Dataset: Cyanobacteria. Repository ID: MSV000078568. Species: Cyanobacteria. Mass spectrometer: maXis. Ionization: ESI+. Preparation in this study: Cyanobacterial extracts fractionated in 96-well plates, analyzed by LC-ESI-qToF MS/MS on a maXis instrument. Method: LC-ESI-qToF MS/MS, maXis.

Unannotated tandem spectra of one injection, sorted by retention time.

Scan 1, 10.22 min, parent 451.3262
m/z, Abundance
155.8759, 603
226.9545, 1000
299.2740, 562
314.8571, 493
317.9091, 521
347.1949, 562
350.2765, 658
361.2351, 479
381.2910, 493
382.3131, 507
382.8343, 521
413.2651, 507
413.3385, 972
414.3480, 521
422.3275, 534
448.2595, 534
449.2972, 493

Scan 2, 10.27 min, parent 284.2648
m/z, Abundance
97.0988, 500
166.8425, 653
168.1796, 569
171.0259, 500
187.9277, 486
188.0833, 667
192.8742, 555
202.8660, 555
204.0959, 722
243.2370, 1000
243.8894, 639
245.9016, 625
268.2895, 389
282.2446, 639
282.2937, 486

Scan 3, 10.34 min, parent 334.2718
m/z, Abundance
75.1106, 303
95.0871, 303
114.0886, 366
130.8942, 275
153.9753, 331
156.1391, 275
200.8698, 254
201.9489, 254
208.2227, 246
226.2079, 324
227.9446, 289
235.1427, 296
250.8611, 317
264.1185, 261
264.9279, 268
286.8029, 254
291.2359, 275
303.3039, 225
321.3115, 1000
332.1765, 268
332.2138, 282
332.3349, 387

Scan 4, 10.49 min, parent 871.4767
m/z, Abundance
158.9655, 37
213.1168, 40
226.9507, 169
227.9717, 38
258.9264, 44
348.3969, 45
362.9223, 75
400.8091, 37
410.3495, 35
430.9145, 97
431.1670, 35
441.3046, 72
446.8940, 44
456.8415, 35
472.8917, 52
481.5403, 35
492.2570, 39
495.6058, 38
498.9077, 53
515.2545, 37
527.2289, 39
533.2557, 335
534.2617, 246
537.2523, 41
561.2531, 41
566.8987, 109
592.2671, 352
593.2750, 1000
594.2801, 289
595.2841, 69
634.8701, 76
702.8553, 56
704.2801, 45
740.6152, 38
804.2372, 71
867.5574, 37

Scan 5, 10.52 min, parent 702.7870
m/z, Abundance
111.9007, 77
158.9648, 294
178.0705, 68
188.1268, 69
226.9520, 813
227.9612, 66
265.9622, 75
274.0539, 100
275.0496, 125
293.1752, 72
294.9446, 118
298.9289, 82
308.2581, 76
334.3159, 66
362.3040, 76
362.6959, 69
362.9270, 436
363.3111, 79
363.9251, 68
394.9012, 72
416.3062, 69
426.0076, 75
427.2920, 72
430.9161, 1000
431.9139, 151
432.9174, 111
441.2957, 103
464.0724, 72
498.8983, 292
566.8905, 263
568.8896, 94
634.8781, 155
672.4204, 76
699.4915, 103
699.5463, 80
700.4861, 76

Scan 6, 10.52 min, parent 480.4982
m/z, Abundance
226.9495, 551
228.2692, 580
242.2785, 522
256.2970, 652
270.3200, 551
392.1805, 754
395.2692, 667
407.2505, 522
429.1522, 594
437.3481, 536
439.2850, 667
441.2888, 768
442.2939, 1000

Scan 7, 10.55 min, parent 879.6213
m/z, Abundance
158.9636, 115
184.8868, 76
200.9518, 58
224.0846, 69
226.9521, 208
226.9752, 55
233.8731, 62
261.2540, 54
301.0427, 79
353.1092, 58
370.2985, 65
430.9199, 61
437.1523, 62
450.3474, 61
451.3548, 1000
452.3556, 469
466.5320, 99
469.3675, 255
470.3668, 114
470.4713, 63
493.3888, 54
494.5558, 85
524.2218, 52
540.8216, 59
541.7293, 54
566.8698, 54
573.8292, 63
596.2692, 52
599.7686, 55
608.8994, 54
646.1122, 69
676.8832, 83
714.7150, 61
741.7648, 52
809.2755, 55
838.4291, 62

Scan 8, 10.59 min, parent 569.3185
m/z, Abundance
90.9902, 78
92.9544, 63
142.1697, 51
158.9657, 231
199.2341, 51
200.9601, 69
224.1142, 62
226.9530, 1000
227.9558, 153
229.9566, 64
230.9356, 63
231.1837, 53
235.1270, 104
236.1401, 51
255.1226, 51
294.9401, 240
295.9370, 92
301.2324, 52
336.9271, 66
341.0941, 65
362.9284, 986
363.9316, 60
364.9283, 53
369.7966, 53
381.9289, 54
400.6618, 58
430.9132, 377
437.1228, 52
461.9826, 51
469.3706, 52
476.2393, 63
498.8967, 70
500.9778, 58
537.9734, 63
538.0058, 74
555.3506, 66

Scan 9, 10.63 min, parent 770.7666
m/z, Abundance
90.9767, 63
158.9663, 195
193.1670, 55
208.8318, 52
226.9524, 1000
228.9561, 68
247.1263, 49
273.0462, 55
301.1455, 72
362.9257, 94
380.3427, 52
381.3225, 56
404.8315, 49
409.2650, 72
422.9069, 66
430.3401, 66
430.9112, 107
472.8909, 85
476.7338, 51
498.9083, 131
499.9011, 45
499.9350, 62
516.2527, 52
566.8954, 94
566.9631, 51
567.9136, 55
569.3682, 48
570.3712, 52
634.8765, 173
655.1837, 63
702.1307, 52
702.8424, 107
724.8649, 51
733.2491, 58
750.7620, 54
767.4827, 61

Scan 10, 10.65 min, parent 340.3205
m/z, Abundance
109.1031, 223
142.1221, 181
167.1458, 228
177.1129, 181
177.1632, 228
184.1645, 202
263.1357, 264
270.3232, 212
286.2871, 228
303.3085, 192
315.7927, 197
321.3164, 523
337.9062, 233
338.3425, 1000

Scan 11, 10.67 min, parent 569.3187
m/z, Abundance
90.9807, 53
123.9342, 54
158.0178, 54
158.9662, 298
207.9330, 60
226.9527, 936
227.9531, 55
235.1261, 56
240.2754, 54
243.1627, 65
251.1200, 53
254.2842, 55
260.7781, 55
294.9392, 308
320.8576, 57
345.1428, 60
353.0756, 67
362.9287, 1000
363.9247, 162
364.9373, 55
387.9120, 54
413.7076, 53
430.9141, 429
431.9175, 72
436.8485, 59
441.4494, 54
457.2637, 94
488.8849, 54
496.6704, 56
498.9030, 72
532.3654, 63
533.3349, 55
565.8419, 62
565.8893, 65
566.6018, 81

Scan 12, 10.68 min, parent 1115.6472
m/z, Abundance
226.9527, 177
227.9509, 40
327.1203, 45
329.2370, 49
362.9238, 67
369.9003, 43
409.1573, 43
430.9149, 110
440.9226, 42
441.3156, 70
453.1227, 54
457.2526, 93
458.2542, 45
461.3030, 51
549.8485, 51
566.9017, 207
567.9001, 49
569.3796, 1000
570.2897, 40
570.3837, 376
571.3859, 175
571.9188, 62
610.4131, 46
644.7014, 44
646.9929, 46
733.5799, 42
771.2119, 42
841.7870, 46
868.2395, 42
870.7634, 43
914.3075, 44
1013.7390, 59
1020.9957, 41
1047.8319, 46
1085.2474, 41
1087.7209, 41

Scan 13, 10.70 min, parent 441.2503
m/z, Abundance
158.9616, 463
226.9521, 660
238.9323, 340
306.9045, 306
307.2254, 299
318.6832, 238
327.0883, 286
332.7174, 320
370.1649, 299
371.1588, 299
373.1581, 252
393.1525, 252
393.3691, 238
431.7056, 306
438.5016, 1000
439.2864, 469
439.4509, 292
439.5066, 843

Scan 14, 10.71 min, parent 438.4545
m/z, Abundance
146.1179, 737
185.8896, 912
300.8670, 824
301.1951, 754
344.7957, 702
346.7887, 509
371.9287, 631
392.0634, 666
402.2620, 1000
417.3802, 614
436.2710, 614

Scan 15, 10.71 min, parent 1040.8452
m/z, Abundance
193.7935, 72
226.9517, 349
268.1228, 88
276.9588, 66
294.9559, 81
362.9276, 294
367.1877, 79
384.4546, 66
430.9105, 140
486.1387, 81
491.2827, 68
494.5667, 1000
495.0151, 73
495.3589, 75
495.5677, 353
498.4693, 79
498.8994, 176
499.0339, 70
541.2484, 65
544.9640, 72
569.3969, 93
585.5329, 77
589.7985, 70
592.8091, 65
594.2639, 75
634.2477, 79
634.8895, 66
661.2959, 77
702.8701, 113
770.8431, 149
826.6623, 86
838.8328, 70
906.8163, 113
907.9880, 70
928.7017, 88
997.2038, 66

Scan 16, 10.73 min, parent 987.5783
m/z, Abundance
158.9601, 67
226.9495, 204
228.9560, 61
243.9491, 95
291.2127, 71
301.2330, 62
315.1586, 99
316.1546, 82
325.2010, 84
345.1320, 67
438.5025, 169
441.2985, 1000
442.3001, 367
443.3020, 94
457.2502, 76
457.8556, 62
473.1957, 67
480.5547, 64
493.2699, 64
494.5703, 72
515.9019, 62
569.3802, 796
570.3813, 206
571.3926, 104
584.2618, 67
598.6729, 62
645.5160, 67
666.3607, 62
728.8010, 87
736.7972, 64
849.8924, 69
851.6748, 92
864.7541, 66
922.7480, 62
927.9553, 62
983.4916, 66

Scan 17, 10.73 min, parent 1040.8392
m/z, Abundance
90.9751, 58
160.9716, 66
172.9657, 60
189.1607, 85
194.1621, 77
226.9481, 181
308.8428, 72
352.8927, 63
362.9273, 246
364.9330, 63
430.9160, 161
457.2722, 66
466.5554, 66
473.8411, 77
494.4819, 79
494.5648, 1000
495.5667, 536
496.5696, 113
498.8949, 69
550.6101, 80
569.3909, 91
570.3923, 66
593.2725, 77
619.5902, 60
636.8719, 61
728.8547, 72
745.7664, 124
756.8473, 58
798.6883, 65
824.2772, 87
858.2632, 77
872.5765, 76
894.5842, 58
906.8182, 102
1012.1815, 69
1020.7106, 76

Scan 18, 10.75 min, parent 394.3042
m/z, Abundance
134.0972, 608
135.1064, 743
158.9662, 473
178.9909, 513
191.2411, 594
218.1030, 594
226.9485, 1000
233.1551, 473
242.9328, 540
243.9359, 500
262.1908, 648
273.0762, 554
286.3047, 500
309.1326, 527
322.2065, 635
322.2544, 919
323.2561, 702
324.2520, 622
325.2793, 594
357.1525, 500
362.9387, 581
370.8268, 446
377.3215, 540
392.3088, 540

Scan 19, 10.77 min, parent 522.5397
m/z, Abundance
108.0868, 289
184.8918, 324
195.1418, 283
220.1860, 312
226.9530, 445
238.2643, 324
256.2713, 289
270.3150, 393
272.2082, 289
285.1062, 312
307.2574, 474
320.8680, 1000
330.8420, 480
347.1567, 289
361.3512, 306
363.3266, 653
375.3599, 584
376.3604, 798
382.3292, 283
387.1696, 451
388.8551, 653
389.8643, 341
391.3559, 694
406.3781, 711
422.2566, 330
453.3845, 283
469.5080, 283
485.1501, 301
489.2933, 370
490.1214, 301
490.4050, 509
491.4099, 722
499.0989, 330
518.8630, 289
520.3281, 642
520.5774, 728

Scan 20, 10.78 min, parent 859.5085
m/z, Abundance
107.9647, 55
158.9634, 57
216.9255, 73
226.9520, 112
227.9580, 60
229.0757, 45
229.7963, 41
311.2673, 50
322.9032, 49
329.2363, 54
334.3048, 44
346.0190, 60
388.8408, 50
438.4967, 73
439.2814, 71
439.5351, 71
441.1976, 47
441.2981, 1000
442.3001, 476
443.3088, 118
444.8299, 41
467.5347, 43
494.5734, 43
494.6841, 65
497.3217, 45
498.8899, 47
569.3788, 100
571.3750, 54
595.7622, 44
646.7536, 47
652.8271, 46
692.8579, 43
759.8378, 51
767.8586, 42
781.2479, 42
804.7897, 43

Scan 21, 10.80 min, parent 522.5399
m/z, Abundance
151.1110, 245
181.1220, 217
184.8886, 340
195.1362, 222
197.2272, 222
226.9527, 764
264.2411, 222
270.3100, 330
306.2551, 264
307.2696, 241
320.8623, 1000
322.1345, 259
330.8477, 523
388.8441, 934
391.3628, 816
403.0433, 278
404.9236, 245
409.2368, 231
409.9177, 264
432.5314, 245
441.2981, 330
447.3746, 330
461.4301, 264
464.2864, 269
465.4967, 245
479.7592, 222
490.2886, 236
491.3996, 297
492.3954, 311
510.2912, 273
519.1921, 222
519.8171, 406
520.2446, 231
520.5854, 891

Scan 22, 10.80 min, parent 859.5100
m/z, Abundance
158.9655, 55
216.9313, 76
226.9529, 425
236.0358, 60
243.9325, 81
257.1770, 58
265.8679, 72
312.8811, 70
315.1576, 104
329.2397, 78
336.9265, 64
352.9101, 76
388.8482, 63
420.8219, 60
438.5010, 231
439.2679, 64
441.1556, 66
441.2967, 1000
442.3007, 322
443.3042, 72
459.2990, 61
466.8333, 61
472.9083, 104
549.3759, 60
587.1453, 82
594.8101, 58
596.7000, 72
612.4887, 57
612.7301, 60
713.2240, 61
726.8063, 61
816.9075, 72
830.8422, 64
856.8205, 60
856.9603, 57
857.6793, 57

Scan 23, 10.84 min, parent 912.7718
m/z, Abundance
158.9622, 61
174.9449, 50
184.8839, 50
186.9031, 49
188.9168, 55
226.9532, 185
228.9585, 49
263.1038, 50
286.2538, 65
308.9297, 59
358.4289, 53
362.9247, 141
367.2975, 53
430.9078, 58
437.1852, 54
446.9068, 56
493.8615, 60
494.5658, 1000
495.5695, 441
522.6275, 50
537.2212, 62
587.2620, 58
596.0885, 50
598.7936, 64
611.0374, 54
627.3275, 51
632.2543, 67
634.8931, 75
636.8657, 60
639.3196, 48
702.8652, 81
776.7877, 50
783.6932, 51
880.4871, 56
910.5401, 138
910.6299, 60

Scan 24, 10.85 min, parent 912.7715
m/z, Abundance
95.9237, 55
158.9653, 102
217.9063, 58
226.9531, 167
227.9600, 83
252.8769, 50
258.1714, 55
320.8665, 59
336.9275, 47
357.2733, 69
359.3155, 52
362.9354, 53
363.9296, 46
407.3155, 47
431.9202, 48
441.2948, 89
442.8852, 51
494.5657, 1000
495.5692, 362
496.5674, 117
497.5609, 54
510.2791, 47
514.2166, 47
522.5920, 57
536.2350, 55
556.2617, 50
581.2198, 82
655.4811, 50
705.2798, 48
710.2098, 59
724.4651, 54
826.8217, 52
856.7413, 52
909.5502, 114
910.5306, 57
910.6442, 66

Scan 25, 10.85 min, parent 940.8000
m/z, Abundance
158.9641, 137
226.9546, 251
228.9570, 88
229.0842, 84
270.3108, 82
349.2896, 92
352.8027, 78
362.9259, 92
391.2673, 82
399.2094, 90
430.9158, 129
438.5085, 139
442.4622, 86
459.4154, 104
482.2051, 92
498.3977, 106
506.9214, 80
514.7132, 94
521.4302, 116
522.5007, 92
522.5983, 1000
523.6012, 404
524.6127, 173
540.2480, 80
561.2364, 82
577.4063, 90
597.8011, 92
601.2809, 84
641.1082, 84
650.6995, 96
654.6915, 88
735.8462, 86
738.4943, 86
782.6357, 96
881.7053, 86
917.3076, 80

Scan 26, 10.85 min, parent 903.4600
m/z, Abundance
158.9670, 310
204.1132, 95
226.9524, 1000
228.9629, 129
251.1863, 84
251.2936, 115
292.9508, 95
294.9448, 171
345.1540, 100
362.8520, 84
362.9294, 410
430.9199, 180
441.3006, 264
442.1901, 86
444.8604, 98
497.7314, 111
498.9032, 142
501.2368, 91
519.2344, 100
521.2366, 89
522.0640, 98
530.8786, 91
533.2477, 113
539.2722, 91
566.8984, 89
592.2707, 86
622.2831, 98
634.8740, 184
737.5264, 95
770.8483, 164
812.3364, 98
837.5939, 100
838.2220, 111
857.4406, 115
898.5828, 86
901.5828, 173

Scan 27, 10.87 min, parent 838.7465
m/z, Abundance
90.9750, 74
133.1034, 78
158.9656, 234
221.0970, 100
226.9518, 1000
227.9555, 108
242.9206, 75
252.0639, 72
283.1272, 69
284.6935, 74
293.1960, 64
295.0565, 67
312.3152, 82
313.0121, 74
362.9254, 211
376.2669, 74
424.4771, 65
431.9158, 100
436.8775, 67
441.3003, 106
485.2957, 74
488.8011, 75
497.1761, 80
566.8939, 270
567.8969, 75
584.8337, 78
602.4819, 77
634.8777, 100
673.8362, 82
702.8613, 119
703.8766, 67
704.8745, 154
754.7504, 65
770.8393, 93
771.6042, 87
835.6129, 80

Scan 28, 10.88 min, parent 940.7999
m/z, Abundance
158.9659, 96
176.9754, 68
226.9527, 270
257.1903, 65
288.9274, 103
294.9367, 99
323.0973, 80
362.9259, 191
363.9142, 70
422.1428, 68
430.9159, 117
431.9379, 80
457.2929, 65
498.9130, 72
520.5756, 67
521.4226, 67
522.5966, 1000
523.5989, 368
523.7031, 86
524.6083, 147
524.8261, 70
537.2031, 70
567.8748, 73
591.7763, 67
629.2287, 80
634.8722, 109
640.7046, 65
667.4547, 67
696.1219, 85
702.8571, 158
708.3116, 68
711.7857, 67
770.9243, 67
789.7797, 78
795.4223, 65
851.7267, 65

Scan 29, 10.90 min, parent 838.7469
m/z, Abundance
138.0279, 73
158.9639, 302
224.2780, 95
226.9520, 1000
228.9585, 77
294.9384, 156
301.1770, 85
362.8855, 110
362.9251, 150
363.9290, 77
416.8710, 91
424.4931, 101
425.4924, 75
430.9118, 217
439.7817, 93
441.2916, 339
454.8015, 87
498.9040, 207
509.6041, 79
516.5022, 81
559.5284, 99
566.8832, 446
567.8790, 85
568.8993, 75
595.8404, 81
634.8842, 250
662.2856, 77
702.8566, 365
704.8981, 81
706.7754, 79
733.8539, 91
750.1523, 93
769.5148, 79
770.8551, 162
771.8392, 83
779.2191, 79

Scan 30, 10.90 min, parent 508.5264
m/z, Abundance
158.9598, 188
185.8921, 156
190.9054, 179
226.9474, 299
246.0763, 210
256.0294, 214
268.3112, 183
270.3132, 183
284.3474, 179
294.9331, 183
306.8914, 465
330.8964, 201
335.0078, 170
371.1718, 156
372.0697, 219
404.7879, 188
410.9666, 228
424.2512, 192
441.2969, 1000
442.2967, 339
442.8692, 183
443.3286, 165
451.9153, 161
466.5070, 170
469.3899, 353
470.3800, 210
478.6530, 264
491.5329, 201

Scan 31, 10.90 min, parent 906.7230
m/z, Abundance
78.8724, 77
102.0542, 99
158.9655, 97
200.9572, 72
202.8862, 84
226.9511, 1000
227.9553, 74
243.9296, 75
282.8925, 79
294.9417, 113
316.1503, 74
361.8852, 84
362.9264, 136
363.9252, 124
364.9131, 72
366.9197, 111
421.8557, 75
430.9169, 147
441.2950, 151
490.5449, 84
494.5651, 206
498.9042, 122
555.2848, 81
566.8873, 183
573.2278, 77
582.1838, 83
631.2593, 142
634.8767, 172
662.3420, 84
702.8634, 172
770.8413, 79
771.0175, 79
807.5709, 86
838.6875, 74
874.7020, 84
904.5767, 111

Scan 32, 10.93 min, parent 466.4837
m/z, Abundance
90.9769, 305
149.0229, 287
149.0970, 256
150.0342, 244
214.2487, 323
226.9560, 323
242.2903, 1000
256.2621, 256
270.2810, 287
282.1232, 226
328.1036, 439
329.1139, 274
329.6522, 256
330.2488, 232
350.2757, 220
363.3295, 256
420.3124, 183
429.3093, 274
429.9570, 213
437.6723, 262
463.5198, 262
464.1750, 238
464.3120, 232
464.5317, 213

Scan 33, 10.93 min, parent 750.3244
m/z, Abundance
132.8210, 42
158.9680, 55
184.9922, 44
226.9467, 135
264.8826, 38
318.8958, 40
335.0700, 39
411.0839, 43
437.1520, 39
447.1467, 38
463.0786, 46
494.5634, 45
499.1173, 36
515.8196, 43
526.1328, 36
571.2474, 40
582.6694, 43
653.3403, 57
655.3340, 39
681.4321, 38
684.4283, 41
693.3441, 47
694.3553, 58
695.3376, 77
707.2363, 39
709.3798, 1000
709.4639, 46
710.3815, 481
711.2806, 36
711.3812, 564
711.6095, 42
712.3829, 179
713.3890, 82
720.5640, 39
746.8415, 36
747.8509, 113

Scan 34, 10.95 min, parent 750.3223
m/z, Abundance
226.9567, 127
242.9549, 33
243.9425, 32
362.9294, 74
409.8464, 36
430.9104, 88
431.9120, 36
442.1107, 33
442.8643, 43
447.2146, 31
455.3374, 32
456.8210, 31
482.3233, 33
520.2197, 35
563.6616, 35
566.8884, 33
632.7242, 32
653.3132, 69
685.5075, 35
691.7704, 36
693.3513, 125
694.3498, 37
695.3638, 102
696.3633, 34
697.3625, 53
708.9109, 34
709.3790, 1000
710.3839, 391
711.3795, 438
712.3843, 137
713.3900, 90
713.5771, 40
714.3696, 34
746.8494, 54
747.6262, 41
747.8399, 46

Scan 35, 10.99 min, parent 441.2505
m/z, Abundance
226.9525, 85
238.9095, 53
315.1576, 92
316.1655, 43
438.5058, 1000
439.2861, 51
439.5076, 842

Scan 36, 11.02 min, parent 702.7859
m/z, Abundance
158.9667, 524
207.8383, 85
214.0538, 85
226.9521, 853
228.9528, 77
243.9425, 85
265.9725, 91
294.9407, 185
321.1787, 77
324.8742, 119
345.1592, 89
362.9303, 181
372.1740, 89
376.3984, 79
389.8826, 79
426.7154, 106
430.9157, 1000
431.9266, 200
432.9426, 87
438.8646, 91
442.3157, 89
466.5422, 91
472.2519, 77
498.8984, 268
502.8871, 83
531.9706, 83
564.4225, 79
566.8914, 385
569.3788, 156
570.3926, 91
571.6191, 79
571.9094, 87
589.5756, 77
618.1983, 81
681.7809, 83
700.6830, 89

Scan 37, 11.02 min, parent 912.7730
m/z, Abundance
121.0900, 67
158.9637, 121
182.1714, 65
225.9269, 85
226.9538, 381
256.9607, 70
294.9417, 83
321.0003, 106
321.8497, 74
353.0532, 114
425.0312, 67
430.9208, 149
439.5153, 74
454.1870, 88
456.8634, 77
472.9069, 88
494.5665, 1000
495.5710, 464
496.5725, 96
563.4535, 72
565.3119, 67
573.1382, 74
608.8996, 65
613.2739, 69
624.8060, 67
631.2689, 173
635.3052, 74
703.8638, 67
812.3307, 67
839.8479, 103
850.7915, 67
909.5400, 201
909.6132, 72
909.8594, 65
910.5432, 75
912.7797, 72

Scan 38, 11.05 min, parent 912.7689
m/z, Abundance
104.1077, 50
174.9413, 53
226.9525, 264
242.9302, 54
243.9458, 51
269.9576, 46
336.9350, 54
343.2229, 60
362.2231, 52
362.9313, 148
370.9081, 51
411.8437, 50
423.3302, 50
435.3276, 54
437.2027, 58
437.2568, 53
438.4897, 47
441.2909, 74
480.5459, 48
491.3178, 58
494.5642, 1000
495.3144, 52
495.5698, 377
496.5695, 86
497.8516, 47
522.6057, 55
566.8949, 80
587.2728, 57
631.2422, 77
711.7176, 51
774.4166, 51
882.7878, 58
909.5305, 81
909.6019, 76
909.6644, 62
910.5333, 90

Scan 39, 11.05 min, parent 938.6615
m/z, Abundance
158.9615, 155
214.9022, 90
226.9529, 728
227.9571, 117
229.0855, 82
236.1344, 82
241.2670, 92
294.9440, 106
362.9333, 110
392.7888, 88
398.8637, 94
426.7362, 82
430.9084, 182
441.2974, 82
456.8281, 82
483.3338, 84
516.0059, 84
522.5982, 1000
523.5990, 292
524.5803, 100
566.8890, 164
588.3683, 84
592.2875, 86
600.2568, 88
634.8727, 145
634.9446, 86
636.8419, 106
650.8218, 86
691.5403, 84
731.7918, 86
769.5331, 84
830.8795, 98
848.0771, 84
872.8179, 86
889.9286, 100
935.5487, 147

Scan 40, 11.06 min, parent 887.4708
m/z, Abundance
226.9573, 272
339.2546, 133
377.2671, 121
430.9170, 153
441.2997, 259
466.5376, 467
467.5332, 339
522.5907, 126
533.3065, 103
536.2478, 103
539.1870, 108
539.2414, 428
540.2583, 112
549.2474, 153
550.2544, 311
552.2774, 126
559.2410, 183
559.2834, 110
565.2682, 101
565.5380, 103
566.8983, 103
569.3875, 103
591.2647, 382
592.3228, 119
607.2689, 103
608.2573, 124
609.2769, 1000
610.2727, 375
611.2807, 163
611.9130, 117
615.2491, 156
629.4526, 103
746.8901, 121
875.1552, 105
883.9095, 103
884.6317, 119
